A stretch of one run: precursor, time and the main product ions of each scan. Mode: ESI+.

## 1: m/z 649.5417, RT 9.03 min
x = np.array([97.0697, 108.0904, 115.1108, 173.1536, 221.1550, 306.2503, 337.1028, 357.1786, 381.3436, 415.2488, 629.9404, 637.9496, 639.4520, 640.4780, 640.9935, 641.4782, 641.9912, 645.9590, 646.4583, 646.9484, 647.4478, 647.9353])
abundance = np.array([39, 33, 52, 29, 30, 29, 90, 30, 32, 32, 35, 35, 32, 38, 32, 59, 30, 78, 90, 100, 39, 32])

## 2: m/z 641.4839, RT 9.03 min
x = np.array([115.1110, 117.0900, 173.1544, 214.1551, 231.1960, 243.1788, 272.1958, 301.7206, 427.3029, 485.3477, 629.4532, 629.9530, 630.4597, 637.9665, 638.4683, 638.9711, 639.4742, 639.9738])
abundance = np.array([3, 2, 7, 3, 3, 2, 5, 2, 2, 2, 5, 8, 4, 75, 100, 46, 19, 7])

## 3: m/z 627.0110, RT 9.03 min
x = np.array([115.1101, 117.0903, 173.1528, 174.1566, 175.1324, 231.1943, 233.1760, 234.1771, 243.1786, 269.7170, 272.2026, 298.7387, 327.7591, 328.2610, 330.2394, 356.7742, 357.2778, 371.2470, 385.8033, 405.3192, 415.3325, 625.1217])
abundance = np.array([66, 45, 100, 28, 37, 84, 63, 25, 27, 69, 18, 32, 26, 17, 16, 17, 20, 19, 16, 29, 20, 17])

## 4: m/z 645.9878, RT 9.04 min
x = np.array([115.1116, 117.0903, 135.0027, 137.1317, 174.1572, 189.1463, 281.1949, 289.2397, 291.2143, 300.2195, 637.4378, 637.9647, 639.1453, 640.9841, 641.4948, 641.9487, 642.4495, 642.8248, 642.9511, 643.1626, 643.8031, 644.4540])
abundance = np.array([31, 37, 27, 25, 30, 25, 29, 25, 31, 31, 40, 29, 39, 40, 33, 45, 100, 33, 47, 42, 29, 33])

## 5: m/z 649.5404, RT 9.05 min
x = np.array([115.0789, 119.0953, 157.1215, 159.1340, 173.1534, 233.1760, 337.1047, 341.7814, 413.2218, 525.7825, 615.8736, 627.4706, 637.9316, 640.9890, 641.4950, 643.9650, 645.9539, 646.4556, 646.9550, 647.4495, 647.9199, 647.9526])
abundance = np.array([24, 23, 28, 25, 76, 27, 94, 24, 23, 23, 24, 35, 51, 64, 57, 27, 63, 60, 100, 34, 24, 58])

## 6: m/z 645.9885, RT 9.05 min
x = np.array([115.1117, 117.0896, 157.1243, 173.1540, 223.8763, 231.1949, 280.1868, 309.2850, 454.3197, 493.8468, 625.4280, 626.9758, 627.4805, 637.4446, 637.9503, 638.4347, 640.9875, 641.4901, 641.9494, 642.4465, 643.1439, 644.4641])
abundance = np.array([46, 68, 25, 40, 26, 55, 24, 25, 25, 24, 24, 25, 35, 40, 52, 24, 51, 37, 34, 100, 37, 33])

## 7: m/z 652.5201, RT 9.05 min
x = np.array([101.0969, 115.1100, 117.0891, 173.1531, 174.1599, 337.1033, 340.9365, 376.9384, 407.2928, 627.4631, 640.9877, 641.4959, 641.9886, 643.4273, 648.9276, 649.4401, 649.5045, 649.9382, 650.0062, 650.3579, 650.5087, 651.0106])
abundance = np.array([3, 5, 4, 8, 3, 14, 3, 3, 3, 4, 7, 9, 4, 3, 8, 4, 100, 7, 97, 3, 41, 18])

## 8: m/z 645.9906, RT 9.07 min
x = np.array([115.0747, 115.1128, 117.0892, 173.1528, 238.1786, 243.1784, 251.1628, 312.7597, 338.2218, 338.7375, 354.8381, 516.3928, 637.4385, 637.9357, 638.4320, 640.9893, 641.4862, 641.9551, 642.3265, 642.4504, 642.9602, 643.1178])
abundance = np.array([26, 39, 42, 80, 26, 26, 27, 38, 27, 26, 25, 26, 39, 57, 35, 100, 38, 63, 29, 96, 43, 26])

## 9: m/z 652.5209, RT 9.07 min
x = np.array([115.1127, 117.0897, 173.1523, 175.1306, 231.1951, 233.1696, 308.2405, 337.1064, 627.4784, 627.9814, 640.9897, 641.4902, 648.4406, 648.9364, 649.0384, 649.4326, 649.5059, 649.9299, 650.0085, 650.4232, 650.5067, 651.0080])
abundance = np.array([7, 2, 7, 5, 3, 3, 3, 6, 3, 3, 7, 8, 5, 8, 4, 10, 100, 5, 82, 3, 48, 27])

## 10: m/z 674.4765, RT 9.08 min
x = np.array([107.9696, 173.1556, 219.0813, 236.9864, 243.1751, 337.1066, 353.8274, 365.1327, 383.1744, 567.4178, 600.7217, 640.4413, 640.9436, 641.4466, 641.9408, 663.4971, 670.5390, 671.5044, 672.0021, 672.3679, 672.5147, 674.4854])
abundance = np.array([15, 23, 10, 8, 11, 11, 8, 23, 9, 8, 8, 100, 84, 16, 16, 10, 9, 24, 18, 9, 28, 27])

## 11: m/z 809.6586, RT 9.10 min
x = np.array([117.0907, 173.1530, 175.1333, 186.1260, 193.1456, 232.2001, 233.1754, 289.2430, 327.7515, 365.1402, 369.7850, 458.7840, 532.1746, 640.4392, 640.9357, 641.4394, 641.9494, 652.9254, 795.5552, 801.0771, 801.6076, 805.8794])
abundance = np.array([53, 48, 16, 19, 18, 18, 25, 17, 17, 22, 24, 18, 17, 100, 51, 29, 17, 18, 19, 18, 45, 17])

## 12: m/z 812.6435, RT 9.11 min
x = np.array([115.1127, 175.1307, 231.1956, 282.1725, 291.2225, 313.1920, 357.2837, 416.3068, 464.0283, 579.2137, 601.4234, 640.4443, 640.9480, 719.5176, 726.6815, 807.0078, 808.6465, 809.2346, 809.6157, 810.1160, 810.6183, 811.1197])
abundance = np.array([11, 10, 17, 6, 7, 6, 7, 6, 7, 6, 6, 16, 7, 7, 6, 8, 6, 7, 100, 93, 31, 22])

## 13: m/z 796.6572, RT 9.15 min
x = np.array([115.1136, 117.0920, 162.9995, 173.1567, 175.1320, 185.1131, 227.2003, 228.2023, 233.1883, 236.9896, 237.9884, 269.7156, 291.2213, 331.8715, 337.1075, 357.2765, 457.8098, 493.6745, 513.2890, 640.4578, 641.4498, 793.5569])
abundance = np.array([8, 12, 8, 13, 13, 8, 100, 12, 9, 15, 8, 9, 11, 10, 12, 8, 8, 8, 8, 13, 11, 11])

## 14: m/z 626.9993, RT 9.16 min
x = np.array([115.1113, 116.1132, 117.0910, 173.1532, 174.1554, 175.1312, 231.1970, 233.1766, 241.2003, 243.1770, 269.7228, 270.2202, 272.1960, 272.6997, 298.7396, 301.7217, 327.7604, 347.2784, 356.7853, 357.2774, 386.7937, 624.8013])
abundance = np.array([57, 14, 26, 100, 15, 22, 58, 43, 12, 17, 46, 13, 31, 13, 31, 15, 23, 19, 17, 16, 13, 19])

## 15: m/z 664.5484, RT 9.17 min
x = np.array([97.1031, 107.9665, 108.0884, 115.1133, 117.0911, 228.0107, 231.1958, 298.7409, 311.2915, 313.1994, 327.7554, 369.2619, 461.4585, 626.9683, 655.9935, 656.5045, 656.6909, 657.0011, 657.8240, 658.4724, 660.4890, 662.4832])
abundance = np.array([23, 22, 27, 23, 26, 22, 45, 32, 22, 22, 32, 31, 22, 25, 100, 60, 23, 44, 23, 34, 24, 31])

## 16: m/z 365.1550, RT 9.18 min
x = np.array([107.9652, 141.1135, 158.9611, 192.9441, 226.9552, 243.0949, 263.8612])
abundance = np.array([73, 86, 86, 86, 91, 100, 91])

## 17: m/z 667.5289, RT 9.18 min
x = np.array([115.1121, 117.0896, 173.1548, 175.1321, 233.1743, 241.1982, 251.1769, 369.2619, 630.9593, 656.0076, 656.4970, 657.0056, 658.4764, 661.6933, 664.0326, 664.5106, 665.0127, 665.1550, 665.5140, 665.5743, 665.7808, 666.0194])
abundance = np.array([15, 12, 12, 7, 7, 6, 6, 6, 8, 13, 11, 9, 9, 6, 7, 100, 62, 6, 59, 9, 6, 19])

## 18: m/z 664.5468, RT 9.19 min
x = np.array([115.1115, 117.0904, 171.1400, 173.1545, 174.1589, 175.1359, 231.1948, 298.7421, 299.2499, 301.2194, 356.7805, 379.3314, 429.2716, 482.3781, 656.0010, 656.5005, 656.9945, 658.4712, 658.9818, 659.1406, 662.1994, 662.8186])
abundance = np.array([71, 51, 22, 100, 29, 26, 39, 36, 20, 21, 29, 20, 25, 19, 61, 80, 43, 45, 41, 29, 25, 23])

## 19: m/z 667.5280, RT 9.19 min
x = np.array([115.1113, 117.0899, 173.1531, 231.1937, 233.1748, 270.2209, 289.2368, 298.7450, 369.2705, 405.3160, 429.2820, 563.3541, 656.0004, 656.5013, 657.0003, 658.9803, 664.5069, 664.7054, 664.8417, 665.0117, 665.5145, 666.0123])
abundance = np.array([6, 12, 26, 8, 4, 6, 7, 5, 6, 5, 4, 4, 13, 16, 10, 6, 65, 5, 5, 100, 32, 16])

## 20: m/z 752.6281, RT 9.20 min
x = np.array([109.1020, 173.1521, 183.1787, 199.1825, 225.1944, 227.1999, 228.2060, 238.1908, 284.2606, 308.2508, 337.1081, 417.9394, 447.3248, 463.3522, 487.3294, 571.3936, 572.9106, 640.9455, 704.0037, 749.8995, 750.5069, 750.6478])
abundance = np.array([6, 8, 6, 7, 5, 100, 16, 7, 5, 7, 6, 6, 7, 7, 6, 5, 5, 6, 6, 6, 8, 9])

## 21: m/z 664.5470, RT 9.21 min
x = np.array([115.1118, 117.0912, 173.1540, 175.1324, 231.1946, 233.1712, 269.7187, 298.7388, 299.7412, 301.2162, 311.2147, 327.7649, 328.2652, 356.7850, 405.3218, 655.9974, 656.5012, 657.0039, 657.5017, 658.4701, 658.9763, 662.8262])
abundance = np.array([48, 58, 55, 20, 43, 20, 23, 15, 10, 10, 10, 10, 10, 14, 18, 100, 79, 44, 24, 27, 25, 12])

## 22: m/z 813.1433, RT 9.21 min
x = np.array([115.1121, 117.0915, 173.1539, 174.1561, 175.1315, 231.1953, 233.1757, 289.2410, 291.2149, 369.2580, 371.2347, 429.2841, 445.3118, 487.3196, 801.1010, 801.6004, 802.5967, 809.6166, 810.1165, 810.6204, 811.1203, 811.6254])
abundance = np.array([9, 7, 15, 2, 4, 6, 5, 3, 2, 3, 3, 4, 2, 3, 3, 4, 3, 72, 100, 62, 22, 12])

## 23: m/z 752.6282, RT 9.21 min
x = np.array([131.1066, 184.8879, 227.2004, 228.2071, 233.1727, 249.2115, 270.2193, 272.1871, 277.9210, 283.2576, 320.7246, 327.2770, 347.7879, 395.0222, 479.3790, 521.8741, 669.4561, 669.9695, 670.6891, 750.6342, 750.8042, 750.9219])
abundance = np.array([8, 8, 100, 13, 7, 9, 10, 8, 9, 7, 9, 9, 7, 10, 8, 9, 9, 14, 9, 13, 8, 10])

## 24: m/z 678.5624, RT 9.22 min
x = np.array([99.0801, 115.1110, 123.9386, 174.1521, 188.9552, 251.1959, 264.2668, 284.8193, 311.2989, 337.1017, 338.1164, 338.2366, 365.1382, 366.1374, 495.2700, 640.4235, 660.6583, 670.0090, 675.9763, 676.2459, 676.4891, 676.9906])
abundance = np.array([15, 25, 16, 15, 15, 18, 21, 17, 16, 53, 17, 16, 100, 19, 15, 16, 22, 21, 28, 16, 49, 24])

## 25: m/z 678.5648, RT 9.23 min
x = np.array([115.1123, 173.1551, 231.1922, 264.2879, 329.8430, 337.1013, 338.1100, 343.9169, 365.1346, 366.1430, 385.8065, 386.7951, 397.4364, 670.0105, 670.5195, 671.0344, 674.9774, 675.4802, 675.9777, 676.4910, 676.6702, 676.9741])
abundance = np.array([48, 33, 28, 17, 17, 65, 34, 19, 63, 40, 19, 22, 21, 35, 29, 32, 100, 79, 80, 39, 19, 34])

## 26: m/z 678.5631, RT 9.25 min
x = np.array([115.1091, 117.0919, 173.1534, 174.1573, 231.1995, 233.1691, 306.0906, 337.1087, 365.1345, 366.1380, 589.0167, 589.8904, 656.5089, 666.4614, 670.0134, 670.5207, 671.5046, 674.9728, 675.4768, 675.9734, 676.4709, 677.0629])
abundance = np.array([26, 44, 37, 19, 24, 22, 21, 19, 76, 22, 19, 18, 26, 35, 35, 26, 19, 74, 100, 68, 61, 22])

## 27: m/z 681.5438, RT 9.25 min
x = np.array([115.1114, 117.0900, 173.1541, 213.0063, 231.1980, 337.1037, 365.1326, 530.9102, 656.0032, 656.5025, 670.0122, 670.5254, 677.4659, 677.9557, 678.3309, 678.4520, 678.5277, 678.9592, 679.0281, 679.1092, 679.5261, 680.0322])
abundance = np.array([11, 9, 9, 4, 6, 9, 10, 4, 5, 7, 8, 9, 6, 11, 6, 10, 97, 6, 100, 5, 57, 21])

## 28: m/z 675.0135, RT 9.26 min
x = np.array([116.1153, 157.1016, 159.1341, 173.1524, 175.1358, 233.1696, 271.1318, 337.1055, 338.7266, 365.1334, 417.3140, 521.4018, 559.3630, 651.4183, 657.5013, 663.9302, 666.4642, 670.0197, 670.5177, 670.9673, 671.4700, 671.9791])
abundance = np.array([23, 24, 25, 90, 25, 32, 24, 27, 25, 54, 24, 35, 34, 27, 26, 23, 33, 61, 29, 71, 100, 27])

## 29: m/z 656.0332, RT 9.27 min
x = np.array([115.1114, 116.1145, 117.0915, 173.1527, 174.1575, 175.1331, 231.1964, 233.1752, 241.2007, 243.1745, 269.7201, 270.2206, 272.1965, 289.2369, 291.2164, 298.7402, 299.2433, 301.2188, 327.7607, 328.2641, 356.7812, 386.3026])
abundance = np.array([48, 12, 27, 100, 13, 19, 64, 32, 13, 23, 51, 21, 13, 21, 17, 41, 17, 18, 36, 21, 28, 11])

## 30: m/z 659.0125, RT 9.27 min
x = np.array([115.1115, 117.0902, 173.1532, 175.1314, 214.1514, 231.1954, 233.1752, 243.1757, 269.7191, 270.2216, 272.1961, 289.2358, 291.2175, 298.7410, 299.2424, 327.7649, 330.2385, 405.3161, 655.9959, 656.4986, 657.0009, 657.5011])
abundance = np.array([31, 31, 72, 13, 15, 45, 23, 23, 37, 12, 17, 23, 13, 28, 12, 12, 14, 14, 100, 100, 64, 21])

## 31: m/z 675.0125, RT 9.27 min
x = np.array([100.0919, 101.0989, 115.1114, 117.0905, 173.1522, 174.1609, 231.1959, 235.1292, 280.1824, 309.2045, 337.1063, 365.1363, 405.2143, 656.0048, 664.8265, 666.4553, 670.0114, 670.5126, 670.9706, 671.4725, 671.9760, 672.5204])
abundance = np.array([16, 16, 69, 36, 76, 17, 23, 16, 25, 19, 28, 22, 29, 22, 16, 29, 76, 25, 86, 100, 31, 29])

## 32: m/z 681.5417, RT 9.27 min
x = np.array([115.1112, 117.0914, 173.1544, 175.1356, 231.1956, 291.2181, 337.1023, 347.2777, 365.1355, 368.3936, 385.8021, 515.8791, 655.9990, 670.0069, 670.5143, 677.9535, 678.4482, 678.5259, 679.0271, 679.5294, 679.6809, 680.0298])
abundance = np.array([7, 4, 6, 5, 6, 3, 4, 3, 5, 4, 3, 3, 3, 9, 4, 7, 10, 100, 88, 51, 3, 22])

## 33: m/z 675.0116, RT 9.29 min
x = np.array([115.1117, 116.1134, 117.0899, 159.1361, 173.1540, 231.1928, 251.1639, 337.1056, 365.1346, 656.0065, 660.6622, 666.4558, 670.0099, 670.5140, 670.9647, 671.4720, 671.7952, 671.9778, 672.4764])
abundance = np.array([63, 23, 31, 15, 94, 39, 19, 15, 38, 31, 15, 16, 43, 24, 66, 100, 16, 25, 16])

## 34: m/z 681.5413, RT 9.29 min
x = np.array([115.1114, 117.0919, 173.1521, 233.1784, 365.1371, 655.9911, 670.0139, 670.5183, 671.0303, 677.4561, 677.9540, 678.4559, 678.5246, 678.9549, 679.0278, 679.4675, 679.5280, 680.0276])
abundance = np.array([3, 4, 8, 3, 5, 5, 7, 2, 3, 4, 10, 8, 100, 4, 98, 3, 50, 19])

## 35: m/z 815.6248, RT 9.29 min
x = np.array([115.1119, 173.1529, 231.1933, 233.1728, 369.2566, 371.2373, 427.2977, 669.4623, 810.8865, 811.1178, 811.6119, 812.0912, 812.5941, 812.9315, 813.0944, 813.5944, 813.9294, 814.0961])
abundance = np.array([5, 10, 2, 2, 3, 4, 3, 3, 2, 3, 4, 47, 100, 3, 64, 21, 2, 7])

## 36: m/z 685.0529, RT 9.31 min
x = np.array([89.0564, 173.1565, 175.1314, 191.0238, 233.1789, 336.9099, 367.1859, 405.3100, 465.6698, 586.3553, 656.0052, 656.4952, 657.0160, 658.9839, 659.4786, 677.0151, 681.0030, 681.3800, 681.5071, 682.0042, 682.5047, 683.0129])
abundance = np.array([6, 6, 6, 6, 6, 7, 8, 7, 6, 8, 14, 6, 7, 8, 7, 8, 50, 6, 93, 100, 43, 11])

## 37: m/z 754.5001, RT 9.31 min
x = np.array([117.0992, 173.1495, 175.1292, 226.9638, 320.3324, 365.1372, 366.1352, 482.4169, 668.9152, 669.4660, 669.9651, 670.4651, 670.9681, 671.3676, 677.4656, 677.9689, 686.4368, 700.4625, 751.5583, 751.8970, 752.1021, 752.5817])
abundance = np.array([10, 11, 9, 9, 10, 12, 9, 9, 9, 79, 100, 98, 12, 11, 13, 13, 9, 10, 24, 12, 10, 16])

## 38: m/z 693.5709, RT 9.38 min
x = np.array([101.0972, 115.1128, 117.0909, 173.1536, 175.1347, 214.9665, 214.9928, 217.1818, 269.7195, 270.8602, 277.9441, 356.7883, 357.2917, 369.2581, 485.3465, 656.9865, 668.1382, 669.4590, 685.0137, 685.5226, 687.4854, 688.0090])
abundance = np.array([36, 100, 70, 40, 27, 30, 25, 25, 30, 31, 31, 25, 27, 36, 26, 25, 28, 25, 33, 73, 25, 26])

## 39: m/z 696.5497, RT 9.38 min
x = np.array([115.0704, 115.1116, 117.0916, 173.1536, 175.1321, 213.1863, 231.1939, 233.1751, 260.9370, 261.2068, 308.2580, 327.7555, 347.2783, 356.7770, 685.0168, 685.5276, 691.1915, 693.5339, 693.7933, 694.0331, 694.5348, 695.0343])
abundance = np.array([5, 6, 11, 10, 9, 6, 9, 8, 5, 5, 6, 6, 7, 6, 14, 8, 6, 97, 6, 100, 51, 20])

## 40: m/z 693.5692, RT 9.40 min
x = np.array([108.0863, 115.1121, 117.0907, 173.1518, 175.1324, 204.1769, 214.1305, 214.1509, 231.1961, 233.1750, 241.2015, 268.8578, 272.1933, 327.7516, 356.7766, 670.5286, 685.0197, 685.5244, 686.5276, 687.4941, 691.5206])
abundance = np.array([23, 80, 100, 94, 27, 25, 24, 26, 54, 73, 25, 24, 35, 25, 34, 23, 75, 71, 40, 42, 31])

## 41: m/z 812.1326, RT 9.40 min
x = np.array([115.1111, 117.0903, 173.1534, 174.1586, 175.1328, 231.1953, 233.1741, 289.2371, 291.2154, 298.7353, 503.3546, 801.6014, 809.6160, 810.1173, 810.6171])
abundance = np.array([9, 8, 16, 4, 4, 4, 5, 3, 3, 3, 3, 2, 100, 89, 39])

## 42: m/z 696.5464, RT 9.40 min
x = np.array([115.1121, 117.0916, 137.1037, 173.1545, 174.1570, 175.1339, 233.1721, 269.7194, 371.2344, 405.3277, 414.8276, 530.8179, 685.0210, 685.5201, 686.0216, 687.5046, 688.5044, 693.5293, 694.0338, 694.1251, 694.5324, 695.0278])
abundance = np.array([11, 6, 3, 18, 5, 5, 6, 5, 3, 4, 5, 5, 8, 14, 6, 3, 5, 100, 80, 4, 45, 23])

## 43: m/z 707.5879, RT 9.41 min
x = np.array([117.0924, 184.8867, 192.9440, 226.1859, 226.9520, 237.2007, 255.2371, 305.1588, 308.2646, 310.3101, 365.1372, 366.1456, 483.8943, 669.4574, 674.6535, 699.0278, 700.1525, 703.9987, 705.4653, 705.5110, 705.6026, 705.8033])
abundance = np.array([70, 35, 32, 33, 30, 35, 30, 32, 32, 32, 85, 82, 36, 65, 39, 38, 36, 100, 35, 74, 32, 35])

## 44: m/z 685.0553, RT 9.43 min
x = np.array([115.1122, 117.0913, 173.1528, 175.1292, 231.1957, 232.1992, 233.1736, 241.0727, 243.1733, 269.7174, 289.2357, 298.7429, 299.2398, 327.7624, 328.2764, 405.3162, 678.8096, 681.1876, 681.5006, 682.1876, 682.4932, 683.4916])
abundance = np.array([57, 25, 100, 33, 54, 25, 41, 20, 26, 26, 19, 24, 33, 30, 28, 21, 32, 30, 29, 30, 23, 20])

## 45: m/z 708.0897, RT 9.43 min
x = np.array([117.0948, 123.1167, 174.1517, 233.1765, 283.2517, 284.7237, 291.2284, 293.8945, 347.2803, 365.1373, 366.1367, 480.3331, 525.7467, 699.0366, 699.5247, 703.9985, 704.1471, 704.4960, 705.0030, 705.4867, 705.5776, 706.4737])
abundance = np.array([12, 12, 13, 12, 11, 12, 12, 12, 11, 100, 20, 12, 11, 12, 18, 19, 12, 24, 16, 26, 13, 69])

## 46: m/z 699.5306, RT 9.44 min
x = np.array([115.1122, 117.0914, 173.1539, 214.1553, 231.1946, 371.2425, 687.4907, 695.5309, 696.0100, 696.5105, 697.0126, 697.5135, 698.0131])
abundance = np.array([2, 2, 7, 3, 2, 3, 3, 4, 56, 100, 50, 18, 5])

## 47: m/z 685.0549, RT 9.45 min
x = np.array([115.1116, 117.0908, 159.1383, 173.1536, 175.1319, 231.1966, 233.1733, 241.1990, 250.1998, 269.7207, 272.1939, 289.2346, 291.2181, 298.7409, 299.2458, 301.2179, 327.7583, 356.7846, 357.7887, 385.8039, 429.2829, 682.8555])
abundance = np.array([45, 42, 16, 100, 16, 35, 37, 12, 13, 30, 11, 30, 20, 42, 20, 23, 22, 36, 15, 23, 11, 11])

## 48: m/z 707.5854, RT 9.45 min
x = np.array([115.1109, 116.1138, 117.0928, 173.1550, 175.1324, 231.1955, 309.2018, 321.7549, 365.1412, 366.1441, 533.6956, 657.1306, 685.5177, 686.0137, 695.9946, 699.0327, 704.0023, 704.5003, 704.9988, 705.4941, 706.0059, 706.0198])
abundance = np.array([49, 31, 62, 49, 42, 48, 21, 20, 65, 34, 20, 21, 26, 29, 20, 30, 69, 100, 57, 58, 20, 29])

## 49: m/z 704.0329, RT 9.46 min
x = np.array([115.1114, 117.0895, 173.1512, 174.1603, 231.1952, 252.8976, 291.2186, 341.7740, 365.1382, 366.1285, 371.2290, 600.3143, 617.4006, 693.0288, 696.9913, 699.0369, 699.5155, 699.9944, 700.4957, 701.0015, 701.5202, 702.4752])
abundance = np.array([28, 36, 25, 21, 31, 24, 21, 21, 91, 27, 21, 23, 31, 22, 26, 31, 29, 100, 61, 27, 25, 32])

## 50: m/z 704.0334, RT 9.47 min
x = np.array([115.1111, 117.0922, 173.1537, 174.1547, 231.1958, 309.2292, 365.1343, 370.8195, 400.3109, 613.6605, 646.4398, 685.5090, 692.5460, 695.9807, 697.8930, 699.0279, 699.5347, 699.9882, 700.4933, 700.9924, 701.0458, 701.5425])
abundance = np.array([23, 16, 33, 11, 18, 13, 27, 12, 11, 12, 11, 12, 13, 23, 12, 25, 12, 100, 43, 22, 30, 17])

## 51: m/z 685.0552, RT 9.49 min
x = np.array([115.1118, 117.0912, 173.1530, 174.1556, 175.1327, 231.1950, 232.2016, 233.1727, 243.1764, 269.7182, 270.2208, 272.1967, 289.2383, 298.7398, 299.2422, 301.2215, 327.7605, 330.2421, 347.2781, 356.7798, 359.2603, 385.8015])
abundance = np.array([54, 27, 100, 25, 35, 93, 12, 41, 19, 53, 18, 14, 19, 36, 26, 13, 36, 15, 17, 30, 20, 15])

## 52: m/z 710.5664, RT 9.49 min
x = np.array([115.1114, 116.1134, 117.0901, 173.1542, 175.1313, 231.1937, 365.1316, 551.3507, 687.9984, 699.0275, 699.5361, 700.0338, 700.5235, 706.4781, 706.9698, 707.4750, 707.5466, 707.9780, 708.0471, 708.5510, 708.7899, 709.0482])
abundance = np.array([6, 2, 4, 8, 4, 3, 4, 2, 3, 3, 4, 4, 2, 6, 7, 8, 100, 7, 73, 42, 2, 16])

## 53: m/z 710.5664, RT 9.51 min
x = np.array([117.0894, 173.1537, 231.1937, 233.1743, 365.1352, 699.0400, 706.4774, 706.9724, 707.4766, 707.5478, 707.9819, 708.0484, 708.4783, 708.5505, 709.0527])
abundance = np.array([3, 5, 3, 2, 2, 3, 3, 5, 5, 100, 2, 67, 2, 42, 16])

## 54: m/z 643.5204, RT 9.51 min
x = np.array([115.1145, 117.0919, 133.0846, 141.1112, 227.1290, 249.1205, 250.2011, 284.8059, 285.8115, 298.7390, 299.2346, 301.2196, 307.7486, 312.2994, 327.7771, 328.9264, 358.8003, 414.8159, 606.4694, 607.4816, 637.8248, 641.0122])
abundance = np.array([52, 42, 40, 40, 42, 38, 44, 42, 44, 100, 42, 50, 44, 38, 40, 38, 48, 38, 40, 42, 44, 42])

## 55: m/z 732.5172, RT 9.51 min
x = np.array([107.9707, 158.9636, 175.1321, 226.9522, 231.1527, 233.0792, 269.7162, 274.1652, 306.2090, 563.3623, 648.4268, 691.7353, 698.4856, 698.9926, 699.4877, 699.9951, 707.9714, 713.4572, 728.9644, 730.0403, 730.5182, 730.5641])
abundance = np.array([9, 8, 9, 8, 8, 8, 8, 9, 9, 9, 9, 11, 100, 57, 29, 21, 8, 8, 9, 11, 21, 9])

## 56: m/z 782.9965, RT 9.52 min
x = np.array([139.9211, 214.9724, 283.0921, 367.7942, 488.6957, 505.3341, 627.9417, 697.5045, 697.9718, 698.4866, 698.9882, 699.3224, 699.4890, 699.7535, 699.9886, 700.9882, 704.0269, 706.4540, 707.4689, 734.3560, 780.5605, 780.6053])
abundance = np.array([7, 6, 6, 7, 7, 5, 7, 5, 7, 100, 99, 6, 46, 6, 17, 7, 7, 7, 6, 6, 7, 6])

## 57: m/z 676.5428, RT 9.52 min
x = np.array([115.1120, 117.0908, 159.1307, 173.1533, 174.1542, 175.1331, 176.1412, 231.1959, 233.1737, 234.1822, 261.2106, 289.2395, 292.2216, 320.2333, 337.1023, 349.2587, 365.1392, 407.2939, 465.3449, 523.3836, 590.4442, 674.4932])
abundance = np.array([13, 47, 13, 100, 25, 28, 11, 41, 28, 10, 10, 27, 10, 17, 24, 15, 28, 13, 12, 10, 14, 13])

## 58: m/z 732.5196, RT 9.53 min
x = np.array([139.9093, 231.2041, 235.0989, 269.8664, 337.1068, 338.1049, 360.8783, 396.7626, 507.3517, 685.0270, 686.5004, 698.4844, 698.9882, 699.4903, 699.9970, 700.9846, 713.4677, 729.5511, 729.6492, 729.8856, 730.5399, 730.8950])
abundance = np.array([8, 8, 8, 10, 18, 11, 8, 8, 10, 8, 11, 100, 70, 18, 15, 12, 8, 19, 8, 9, 12, 8])

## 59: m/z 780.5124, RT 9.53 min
x = np.array([115.1130, 190.1485, 268.8288, 609.4077, 616.4907, 696.0034, 696.1555, 696.5066, 697.0169, 697.9836, 698.2133, 698.4872, 698.9902, 699.1014, 699.4926, 699.9984, 709.4816, 759.4799, 776.5599, 777.5317, 778.0377, 778.9075])
abundance = np.array([6, 6, 7, 6, 6, 27, 6, 17, 14, 6, 9, 100, 65, 6, 64, 14, 6, 6, 7, 9, 12, 11])

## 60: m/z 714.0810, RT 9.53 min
x = np.array([226.9552, 243.1768, 253.9859, 257.1675, 272.1903, 281.2686, 289.2366, 294.1772, 369.3612, 640.4183, 660.4614, 685.0171, 685.4890, 686.5265, 704.5317, 708.9503, 710.0285, 710.5262, 711.0295, 711.5284, 712.0128, 712.5227])
abundance = np.array([9, 8, 7, 8, 10, 8, 8, 8, 8, 7, 8, 9, 7, 8, 8, 7, 40, 100, 81, 57, 19, 8])

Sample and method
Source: Homo sapiens
Mass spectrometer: maXis
Material: skin swab
Title: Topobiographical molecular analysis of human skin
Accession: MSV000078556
